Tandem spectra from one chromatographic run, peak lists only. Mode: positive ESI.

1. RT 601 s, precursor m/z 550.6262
m/z | 80.915 | 90.949 | 158.945 | 223.047 | 268.286 | 282.301 | 284.993 | 296.277 | 296.322 | 297.326 | 298.334 | 300.317 | 503.352 | 534.592 | 547.381 | 548.275 | 548.619 | 550.627
norm. int. | 96 | 94 | 114 | 129 | 97 | 86 | 91 | 100 | 590 | 166 | 421 | 109 | 87 | 120 | 138 | 86 | 134 | 9999

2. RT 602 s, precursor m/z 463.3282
m/z | 223.071 | 239.067 | 240.073 | 251.068 | 252.073 | 322.160 | 350.191 | 351.197 | 352.201 | 363.199 | 364.203 | 463.327
norm. int. | 208 | 1461 | 251 | 9999 | 1837 | 333 | 2937 | 4423 | 1177 | 824 | 222 | 2590

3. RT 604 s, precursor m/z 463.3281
m/z | 239.067 | 240.071 | 251.068 | 252.072 | 253.077 | 334.170 | 350.191 | 351.198 | 352.201 | 363.199 | 364.204 | 463.327
norm. int. | 1855 | 292 | 9999 | 2303 | 220 | 210 | 2469 | 4482 | 1065 | 1059 | 234 | 1993

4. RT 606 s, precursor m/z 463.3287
m/z | 223.074 | 224.054 | 225.026 | 235.073 | 239.067 | 251.068 | 252.073 | 253.081 | 277.094 | 294.127 | 322.160 | 350.191 | 351.198 | 352.205 | 363.202 | 364.207 | 407.205 | 463.327
norm. int. | 290 | 207 | 225 | 361 | 1910 | 9999 | 1763 | 297 | 275 | 354 | 275 | 2807 | 4211 | 729 | 932 | 349 | 220 | 1977

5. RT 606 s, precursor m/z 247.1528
m/z | 83.031 | 107.036 | 124.063 | 125.069 | 148.065 | 165.092 | 245.087
norm. int. | 586 | 685 | 9999 | 679 | 3906 | 1806 | 521

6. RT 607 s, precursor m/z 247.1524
m/z | 83.031 | 107.035 | 124.063 | 125.066 | 148.066 | 149.070 | 165.093 | 165.117 | 230.877
norm. int. | 1297 | 586 | 9999 | 817 | 2389 | 792 | 1428 | 474 | 817

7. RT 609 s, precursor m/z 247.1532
m/z | 107.035 | 117.935 | 119.062 | 124.063 | 125.067 | 135.946 | 147.033 | 148.064 | 165.094
norm. int. | 678 | 403 | 438 | 9999 | 847 | 508 | 503 | 1327 | 1274

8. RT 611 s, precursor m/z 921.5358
m/z | 565.200 | 583.209 | 593.194 | 594.195 | 625.222 | 626.225 | 627.222 | 628.225 | 642.225 | 643.234 | 644.233 | 645.234 | 646.237 | 903.524 | 904.529 | 905.524 | 906.524 | 921.535
norm. int. | 367 | 592 | 642 | 290 | 9999 | 3986 | 3383 | 1263 | 1064 | 5458 | 2445 | 1929 | 619 | 960 | 646 | 510 | 286 | 1562

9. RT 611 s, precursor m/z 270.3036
m/z | 102.101 | 142.055 | 145.078 | 147.034 | 158.172 | 159.099 | 184.189 | 186.204 | 187.209 | 188.215 | 212.142 | 226.238 | 230.126 | 238.951 | 254.234 | 270.305
norm. int. | 357 | 205 | 235 | 235 | 556 | 232 | 425 | 2444 | 403 | 309 | 247 | 886 | 324 | 202 | 675 | 9999

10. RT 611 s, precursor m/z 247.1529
m/z | 91.028 | 96.054 | 118.954 | 124.063 | 135.948 | 148.066 | 149.070 | 165.094
norm. int. | 485 | 471 | 471 | 9999 | 826 | 3379 | 655 | 1024

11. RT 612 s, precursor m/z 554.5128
m/z | 123.018 | 225.028 | 235.191 | 252.220 | 277.126 | 284.284 | 284.996 | 285.292 | 296.319 | 297.322 | 355.066 | 518.493 | 519.493 | 536.500 | 537.506 | 538.510 | 551.630 | 552.607
norm. int. | 504 | 835 | 872 | 1335 | 533 | 997 | 677 | 574 | 3300 | 1019 | 578 | 2788 | 600 | 5380 | 1781 | 747 | 9999 | 5497

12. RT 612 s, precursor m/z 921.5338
m/z | 305.970 | 565.202 | 583.211 | 593.194 | 594.195 | 625.222 | 626.224 | 627.221 | 628.223 | 642.222 | 643.230 | 644.233 | 645.234 | 646.235 | 903.520 | 904.534 | 905.527 | 921.534
norm. int. | 272 | 293 | 586 | 790 | 318 | 9999 | 4143 | 3347 | 1330 | 1260 | 5883 | 2702 | 2198 | 788 | 742 | 617 | 538 | 1525

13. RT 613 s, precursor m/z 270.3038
m/z | 83.057 | 102.102 | 109.077 | 184.188 | 186.203 | 189.095 | 226.239 | 254.234 | 270.303
norm. int. | 392 | 454 | 327 | 281 | 3872 | 222 | 840 | 290 | 9999

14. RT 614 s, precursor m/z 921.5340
m/z | 305.970 | 565.200 | 583.212 | 584.205 | 593.192 | 625.221 | 626.225 | 627.220 | 628.221 | 642.224 | 643.231 | 644.232 | 645.229 | 646.236 | 903.525 | 904.531 | 905.526 | 921.536
norm. int. | 280 | 373 | 696 | 336 | 883 | 9999 | 3696 | 3361 | 1047 | 1124 | 5786 | 3235 | 2292 | 698 | 1074 | 738 | 604 | 1888

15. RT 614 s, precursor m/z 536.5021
m/z | 91.027 | 119.061 | 133.079 | 135.094 | 189.141 | 250.238 | 251.242 | 256.253 | 262.240 | 263.243 | 264.247 | 280.251 | 281.255 | 281.283 | 282.268 | 518.488
norm. int. | 259 | 256 | 289 | 234 | 206 | 670 | 219 | 349 | 9999 | 2401 | 294 | 1929 | 325 | 382 | 1460 | 384

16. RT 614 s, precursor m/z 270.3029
m/z | 95.058 | 102.101 | 105.045 | 184.108 | 184.188 | 186.203 | 187.209 | 226.238 | 227.237 | 268.250 | 270.303
norm. int. | 252 | 692 | 469 | 235 | 566 | 3396 | 516 | 1589 | 252 | 443 | 9999

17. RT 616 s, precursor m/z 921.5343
m/z | 305.969 | 583.211 | 585.218 | 593.194 | 595.198 | 625.220 | 626.226 | 627.223 | 628.219 | 642.223 | 643.230 | 644.235 | 645.231 | 646.235 | 903.525 | 904.531 | 905.523 | 921.539
norm. int. | 479 | 1137 | 459 | 657 | 458 | 9999 | 4004 | 4218 | 939 | 1749 | 7675 | 3508 | 2893 | 891 | 665 | 726 | 544 | 2815

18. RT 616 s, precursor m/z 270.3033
m/z | 83.057 | 102.100 | 128.120 | 186.203 | 187.209 | 226.237 | 230.129 | 254.235 | 268.252 | 270.303
norm. int. | 245 | 613 | 245 | 3191 | 467 | 975 | 363 | 316 | 410 | 9999

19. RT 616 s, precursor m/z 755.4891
m/z | 95.059 | 97.073 | 375.246 | 383.358 | 444.293 | 445.264 | 459.281 | 460.287 | 461.295 | 471.285 | 472.288 | 654.427 | 655.430 | 656.437 | 666.425 | 667.424 | 752.551 | 753.566
norm. int. | 1117 | 1072 | 1194 | 1258 | 962 | 1688 | 1123 | 2612 | 2362 | 2387 | 1181 | 9999 | 4531 | 2066 | 4499 | 2214 | 1438 | 1501

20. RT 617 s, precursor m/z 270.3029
m/z | 85.073 | 111.097 | 143.060 | 184.188 | 186.203 | 187.208 | 226.236 | 227.237 | 254.231 | 268.256 | 270.302
norm. int. | 163 | 160 | 194 | 386 | 3010 | 929 | 1066 | 274 | 299 | 165 | 9999

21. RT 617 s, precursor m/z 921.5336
m/z | 305.969 | 583.208 | 584.210 | 585.215 | 593.196 | 594.203 | 625.223 | 626.226 | 627.219 | 628.223 | 642.225 | 643.232 | 644.234 | 645.230 | 646.237 | 903.524 | 919.548 | 921.534
norm. int. | 370 | 1063 | 578 | 340 | 506 | 402 | 7236 | 2507 | 2780 | 838 | 1754 | 9999 | 4565 | 2802 | 796 | 623 | 473 | 3049

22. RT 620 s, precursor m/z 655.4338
m/z | 255.120 | 417.241 | 443.288 | 445.265 | 446.273 | 460.291 | 461.295 | 462.303 | 478.302 | 495.267 | 551.326 | 653.550 | 655.434
norm. int. | 262 | 201 | 183 | 2102 | 635 | 9037 | 2201 | 374 | 323 | 281 | 216 | 230 | 9999

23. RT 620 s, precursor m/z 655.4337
m/z | 228.134 | 417.231 | 443.284 | 445.267 | 446.272 | 460.291 | 461.294 | 462.295 | 478.297 | 495.265 | 496.272 | 608.392 | 653.545 | 655.434
norm. int. | 354 | 347 | 298 | 3247 | 742 | 9384 | 3379 | 558 | 289 | 320 | 210 | 208 | 210 | 9999

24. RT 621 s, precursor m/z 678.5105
m/z | 99.017 | 109.075 | 139.053 | 145.083 | 149.112 | 151.128 | 167.123 | 168.127 | 195.121 | 196.123 | 215.162 | 331.252 | 383.359 | 675.508 | 675.605 | 676.475 | 676.517 | 676.612
norm. int. | 420 | 1389 | 2002 | 382 | 1712 | 4397 | 2308 | 378 | 9999 | 1670 | 445 | 898 | 407 | 1758 | 424 | 420 | 1058 | 415

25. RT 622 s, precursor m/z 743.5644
m/z | 161.112 | 184.055 | 315.185 | 316.180 | 332.189 | 333.194 | 335.174 | 336.180 | 337.184 | 347.257 | 376.246 | 603.536 | 725.608 | 729.573 | 740.579 | 741.583 | 742.012 | 743.564
norm. int. | 579 | 9999 | 1330 | 386 | 421 | 2345 | 9916 | 2053 | 462 | 588 | 450 | 398 | 465 | 339 | 912 | 3405 | 906 | 9730

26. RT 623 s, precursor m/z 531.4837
m/z | 107.058 | 121.075 | 123.015 | 158.945 | 207.082 | 267.107 | 276.262 | 283.253 | 284.249 | 308.104 | 430.359 | 529.229 | 529.358 | 529.413 | 529.463 | 531.484
norm. int. | 362 | 386 | 371 | 665 | 562 | 557 | 332 | 376 | 445 | 323 | 327 | 362 | 415 | 1085 | 645 | 9999

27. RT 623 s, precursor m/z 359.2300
m/z | 107.062 | 145.081 | 155.061 | 165.107 | 213.109 | 297.139 | 357.194 | 359.230
norm. int. | 583 | 708 | 413 | 391 | 459 | 408 | 2839 | 9999

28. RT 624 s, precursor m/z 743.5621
m/z | 97.073 | 161.111 | 184.055 | 189.145 | 315.181 | 331.179 | 333.196 | 335.174 | 336.179 | 349.192 | 375.238 | 383.365 | 723.571 | 725.595 | 740.576 | 741.579 | 742.006 | 743.563
norm. int. | 335 | 332 | 8227 | 332 | 1760 | 732 | 1583 | 5790 | 1238 | 508 | 508 | 375 | 669 | 373 | 342 | 5004 | 669 | 9999

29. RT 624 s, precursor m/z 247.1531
m/z | 83.032 | 107.034 | 118.948 | 124.063 | 145.944 | 148.065 | 165.093 | 230.882
norm. int. | 589 | 1295 | 845 | 9999 | 868 | 2325 | 976 | 643

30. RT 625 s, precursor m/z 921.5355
m/z | 565.193 | 582.202 | 583.210 | 584.208 | 585.208 | 593.195 | 608.259 | 625.221 | 626.225 | 627.221 | 628.222 | 642.224 | 643.231 | 644.233 | 645.231 | 646.234 | 647.234 | 921.534
norm. int. | 204 | 295 | 1080 | 358 | 387 | 293 | 240 | 4226 | 1908 | 1876 | 385 | 1711 | 9999 | 4314 | 4077 | 1232 | 359 | 4096

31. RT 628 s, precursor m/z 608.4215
m/z | 123.018 | 131.061 | 158.944 | 165.070 | 184.876 | 267.109 | 283.251 | 325.197 | 335.175 | 350.153 | 592.603 | 605.367 | 605.432 | 606.285 | 606.383 | 606.457 | 606.527 | 608.419
norm. int. | 221 | 190 | 216 | 239 | 229 | 290 | 453 | 267 | 190 | 203 | 278 | 324 | 455 | 182 | 195 | 234 | 206 | 9999

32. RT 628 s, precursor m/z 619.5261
m/z | 289.935 | 290.917 | 331.946 | 351.952 | 353.948 | 363.280 | 364.283 | 393.963 | 413.972 | 415.967 | 455.984 | 457.982 | 475.991 | 477.987 | 540.004 | 541.005 | 558.014 | 619.526
norm. int. | 871 | 521 | 1252 | 1006 | 663 | 2195 | 519 | 2502 | 1526 | 1755 | 2158 | 542 | 2419 | 3108 | 9999 | 1023 | 3427 | 6601

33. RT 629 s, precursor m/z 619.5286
m/z | 331.944 | 349.960 | 353.949 | 363.279 | 364.284 | 393.966 | 395.964 | 411.977 | 413.971 | 415.964 | 455.984 | 457.978 | 475.992 | 477.986 | 540.004 | 541.005 | 558.016 | 619.526
norm. int. | 968 | 495 | 538 | 2666 | 589 | 2198 | 515 | 493 | 1185 | 973 | 1736 | 580 | 1262 | 3215 | 9999 | 688 | 3210 | 6889

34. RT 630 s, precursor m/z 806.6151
m/z | 173.136 | 175.128 | 184.054 | 209.063 | 210.171 | 225.247 | 241.180 | 295.103 | 333.149 | 403.244 | 437.185 | 641.522 | 786.655 | 793.923 | 802.626 | 803.618 | 804.622 | 806.615
norm. int. | 88 | 71 | 152 | 69 | 155 | 73 | 76 | 93 | 74 | 70 | 85 | 86 | 76 | 77 | 92 | 267 | 194 | 9999

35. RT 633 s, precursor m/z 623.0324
m/z | 289.931 | 290.917 | 331.947 | 351.954 | 363.280 | 393.965 | 413.971 | 415.968 | 455.985 | 457.984 | 475.988 | 477.985 | 540.004 | 541.007 | 558.015 | 619.530 | 620.530 | 623.032
norm. int. | 557 | 505 | 1102 | 534 | 973 | 2322 | 1481 | 1081 | 1671 | 686 | 2355 | 4153 | 9439 | 1049 | 2800 | 1447 | 2407 | 9999

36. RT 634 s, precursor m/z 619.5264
m/z | 329.944 | 331.948 | 335.248 | 351.954 | 363.279 | 364.282 | 393.964 | 413.970 | 415.966 | 455.984 | 457.978 | 475.989 | 477.988 | 540.005 | 541.008 | 558.015 | 602.021 | 619.526
norm. int. | 644 | 595 | 1428 | 762 | 3466 | 747 | 2534 | 825 | 897 | 1597 | 796 | 2304 | 3901 | 9999 | 970 | 4265 | 588 | 9398

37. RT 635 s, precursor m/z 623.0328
m/z | 289.931 | 331.945 | 335.248 | 351.953 | 353.948 | 393.964 | 413.975 | 415.969 | 455.984 | 457.983 | 475.989 | 477.987 | 540.004 | 541.006 | 558.015 | 619.527 | 620.530 | 623.030
norm. int. | 678 | 1024 | 933 | 807 | 652 | 2309 | 1383 | 1268 | 1878 | 632 | 2458 | 3314 | 9999 | 1068 | 3233 | 1268 | 1437 | 9841

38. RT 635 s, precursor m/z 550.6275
m/z | 95.058 | 121.038 | 124.997 | 167.047 | 179.051 | 265.088 | 296.319 | 297.324 | 298.339 | 299.049 | 299.334 | 405.194 | 425.227 | 437.186 | 534.596 | 535.610 | 547.369 | 550.628
norm. int. | 92 | 102 | 98 | 92 | 99 | 129 | 574 | 112 | 249 | 123 | 178 | 119 | 108 | 139 | 116 | 139 | 122 | 9999

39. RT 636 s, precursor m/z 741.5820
m/z | 184.055 | 189.142 | 315.184 | 316.184 | 331.181 | 333.194 | 334.199 | 335.172 | 369.344 | 375.244 | 701.421 | 723.577 | 726.550 | 738.510 | 738.556 | 739.562 | 739.660 | 741.582
norm. int. | 2287 | 231 | 3110 | 1017 | 831 | 1171 | 340 | 222 | 267 | 634 | 294 | 449 | 260 | 349 | 451 | 793 | 312 | 9999

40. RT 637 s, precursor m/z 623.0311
m/z | 287.939 | 289.932 | 331.942 | 351.950 | 353.949 | 393.964 | 413.972 | 415.968 | 455.984 | 457.981 | 475.988 | 477.987 | 540.004 | 541.003 | 558.015 | 619.525 | 620.531 | 623.032
norm. int. | 745 | 776 | 1003 | 757 | 730 | 1733 | 827 | 832 | 1135 | 568 | 2260 | 3101 | 9999 | 675 | 3097 | 945 | 1572 | 8441

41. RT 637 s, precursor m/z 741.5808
m/z | 149.113 | 175.133 | 184.055 | 185.059 | 315.186 | 316.185 | 331.178 | 333.196 | 334.203 | 375.244 | 699.047 | 723.565 | 724.575 | 738.498 | 738.563 | 739.399 | 739.565 | 741.582
norm. int. | 228 | 235 | 2507 | 216 | 3884 | 657 | 512 | 1394 | 313 | 893 | 197 | 678 | 377 | 209 | 242 | 228 | 1204 | 9999

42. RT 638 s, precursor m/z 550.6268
m/z | 162.978 | 225.024 | 235.117 | 245.076 | 277.166 | 279.177 | 295.103 | 296.321 | 298.335 | 305.129 | 307.147 | 309.153 | 349.259 | 510.385 | 534.596 | 535.614 | 547.389 | 550.627
norm. int. | 93 | 127 | 105 | 97 | 114 | 112 | 96 | 551 | 245 | 108 | 105 | 91 | 93 | 121 | 209 | 91 | 151 | 9999

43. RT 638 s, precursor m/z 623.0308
m/z | 289.933 | 331.943 | 335.245 | 351.952 | 363.281 | 393.965 | 413.971 | 415.968 | 455.983 | 475.987 | 477.987 | 540.006 | 541.009 | 558.014 | 606.621 | 619.532 | 620.529 | 623.032
norm. int. | 1018 | 786 | 755 | 1144 | 744 | 2448 | 1457 | 1516 | 1882 | 2316 | 3853 | 9749 | 834 | 2772 | 671 | 1035 | 842 | 9999

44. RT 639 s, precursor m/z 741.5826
m/z | 149.109 | 184.055 | 315.183 | 316.186 | 331.179 | 333.194 | 334.201 | 335.190 | 375.243 | 723.576 | 724.577 | 725.613 | 738.528 | 738.592 | 739.515 | 739.570 | 739.673 | 741.581
norm. int. | 198 | 2121 | 3950 | 482 | 691 | 1256 | 285 | 214 | 843 | 693 | 227 | 231 | 266 | 204 | 299 | 965 | 359 | 9999

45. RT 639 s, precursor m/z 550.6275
m/z | 90.953 | 107.941 | 179.050 | 205.065 | 231.051 | 233.139 | 268.288 | 296.319 | 297.319 | 298.336 | 323.131 | 349.154 | 355.058 | 356.379 | 481.224 | 534.600 | 547.363 | 550.626
norm. int. | 100 | 84 | 100 | 86 | 107 | 108 | 89 | 649 | 93 | 116 | 97 | 85 | 104 | 88 | 85 | 130 | 90 | 9999

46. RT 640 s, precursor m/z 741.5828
m/z | 137.111 | 173.136 | 184.055 | 214.982 | 315.185 | 316.187 | 331.180 | 332.176 | 333.193 | 375.242 | 675.468 | 723.561 | 724.564 | 738.500 | 739.505 | 739.571 | 739.695 | 741.582
norm. int. | 197 | 251 | 1605 | 189 | 3571 | 640 | 444 | 176 | 1326 | 1103 | 176 | 556 | 275 | 219 | 223 | 1090 | 399 | 9999

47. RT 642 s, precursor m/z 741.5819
m/z | 175.129 | 184.056 | 209.064 | 247.116 | 315.183 | 316.190 | 331.180 | 333.195 | 334.196 | 359.213 | 375.242 | 376.249 | 723.566 | 724.568 | 725.600 | 739.563 | 739.700 | 741.580
norm. int. | 233 | 1559 | 196 | 388 | 4487 | 685 | 634 | 1623 | 625 | 185 | 1283 | 377 | 679 | 671 | 392 | 927 | 298 | 9999

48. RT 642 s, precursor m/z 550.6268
m/z | 193.067 | 235.104 | 267.105 | 270.302 | 282.275 | 296.322 | 298.334 | 299.044 | 300.333 | 311.031 | 343.211 | 345.236 | 381.150 | 447.193 | 534.606 | 547.380 | 548.613 | 550.627
norm. int. | 106 | 96 | 111 | 88 | 110 | 528 | 233 | 94 | 107 | 91 | 88 | 104 | 107 | 88 | 128 | 112 | 116 | 9999

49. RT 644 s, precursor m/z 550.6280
m/z | 175.014 | 181.067 | 221.098 | 268.292 | 284.998 | 296.322 | 297.328 | 298.332 | 300.312 | 356.383 | 379.167 | 413.185 | 493.251 | 534.591 | 547.378 | 548.380 | 548.619 | 550.626
norm. int. | 126 | 99 | 105 | 148 | 209 | 696 | 106 | 451 | 149 | 163 | 136 | 97 | 113 | 153 | 231 | 163 | 141 | 9999

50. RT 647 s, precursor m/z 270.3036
m/z | 100.085 | 102.101 | 105.044 | 128.119 | 158.168 | 168.120 | 184.190 | 186.203 | 187.205 | 226.242 | 227.243 | 254.237 | 268.245 | 270.303
norm. int. | 104 | 468 | 111 | 88 | 159 | 131 | 187 | 3828 | 352 | 348 | 156 | 95 | 109 | 9999

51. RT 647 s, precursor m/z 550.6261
m/z | 123.016 | 217.105 | 223.082 | 237.094 | 277.126 | 293.160 | 296.184 | 296.321 | 297.323 | 298.332 | 299.051 | 339.134 | 406.183 | 465.240 | 547.385 | 548.325 | 548.380 | 550.626
norm. int. | 136 | 103 | 120 | 115 | 115 | 94 | 93 | 388 | 220 | 260 | 177 | 103 | 87 | 109 | 112 | 127 | 124 | 9999

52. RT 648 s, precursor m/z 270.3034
m/z | 83.056 | 85.074 | 102.102 | 158.171 | 184.187 | 186.203 | 187.205 | 226.238 | 227.243 | 254.237 | 270.303
norm. int. | 135 | 104 | 322 | 84 | 309 | 3506 | 572 | 460 | 185 | 105 | 9999

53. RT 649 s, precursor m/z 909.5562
m/z | 511.238 | 537.226 | 538.228 | 539.233 | 555.235 | 556.232 | 569.251 | 581.219 | 582.212 | 587.266 | 588.269 | 599.230 | 613.242 | 614.243 | 631.253 | 632.256 | 633.258 | 909.556
norm. int. | 382 | 2262 | 1004 | 232 | 1972 | 845 | 255 | 1210 | 349 | 1500 | 590 | 381 | 1755 | 470 | 9999 | 4079 | 928 | 9643

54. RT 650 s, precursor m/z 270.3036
m/z | 69.040 | 83.057 | 85.071 | 97.074 | 100.050 | 102.099 | 158.166 | 184.188 | 186.203 | 187.209 | 226.237 | 227.242 | 270.304
norm. int. | 101 | 92 | 199 | 92 | 102 | 616 | 94 | 122 | 4531 | 440 | 558 | 231 | 9999

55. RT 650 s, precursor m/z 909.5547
m/z | 511.246 | 537.224 | 538.226 | 555.238 | 556.238 | 557.244 | 581.216 | 582.215 | 587.263 | 588.265 | 599.228 | 613.242 | 614.244 | 631.253 | 632.257 | 633.257 | 909.556
norm. int. | 323 | 2646 | 926 | 2441 | 841 | 203 | 1459 | 607 | 1459 | 517 | 333 | 1588 | 662 | 9555 | 4777 | 821 | 9999

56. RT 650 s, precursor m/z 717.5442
m/z | 85.001 | 147.095 | 161.110 | 163.128 | 173.114 | 175.127 | 184.055 | 293.122 | 349.192 | 350.194 | 369.344 | 428.368 | 655.618 | 675.454 | 697.583 | 714.562 | 715.570 | 717.543
norm. int. | 248 | 253 | 318 | 235 | 238 | 355 | 338 | 403 | 8769 | 2165 | 560 | 434 | 235 | 645 | 390 | 691 | 994 | 9999

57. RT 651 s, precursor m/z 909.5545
m/z | 511.244 | 537.224 | 538.227 | 555.235 | 556.236 | 557.236 | 581.215 | 582.216 | 587.262 | 588.267 | 599.229 | 600.229 | 613.241 | 614.242 | 631.253 | 632.255 | 633.258 | 909.555
norm. int. | 316 | 3298 | 890 | 2536 | 921 | 272 | 1844 | 590 | 1688 | 637 | 273 | 281 | 2237 | 788 | 9999 | 4763 | 742 | 8520

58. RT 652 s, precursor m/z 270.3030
m/z | 102.102 | 117.046 | 122.044 | 135.098 | 147.096 | 158.169 | 167.124 | 184.187 | 186.203 | 187.207 | 226.237 | 227.243 | 254.237 | 268.253 | 270.303
norm. int. | 261 | 88 | 75 | 92 | 92 | 163 | 75 | 472 | 3410 | 404 | 474 | 106 | 100 | 120 | 9999

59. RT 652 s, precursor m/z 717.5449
m/z | 149.112 | 293.128 | 349.190 | 350.192 | 351.198 | 369.341 | 714.540 | 714.610 | 715.572 | 717.545
norm. int. | 233 | 246 | 9999 | 1517 | 353 | 557 | 267 | 348 | 726 | 9052

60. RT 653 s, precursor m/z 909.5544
m/z | 511.246 | 537.225 | 538.224 | 539.232 | 555.237 | 556.239 | 557.238 | 581.215 | 582.219 | 587.261 | 588.266 | 599.229 | 613.242 | 614.246 | 631.252 | 632.256 | 633.259 | 909.555
norm. int. | 266 | 2832 | 928 | 221 | 2239 | 890 | 237 | 1514 | 595 | 1434 | 667 | 301 | 1781 | 698 | 9999 | 4482 | 872 | 8373

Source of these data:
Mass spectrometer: maXis
Run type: blank
Method: C18 reverse phase, ESI positive, maXis
Study: Sarcophyton coral samples from Palau
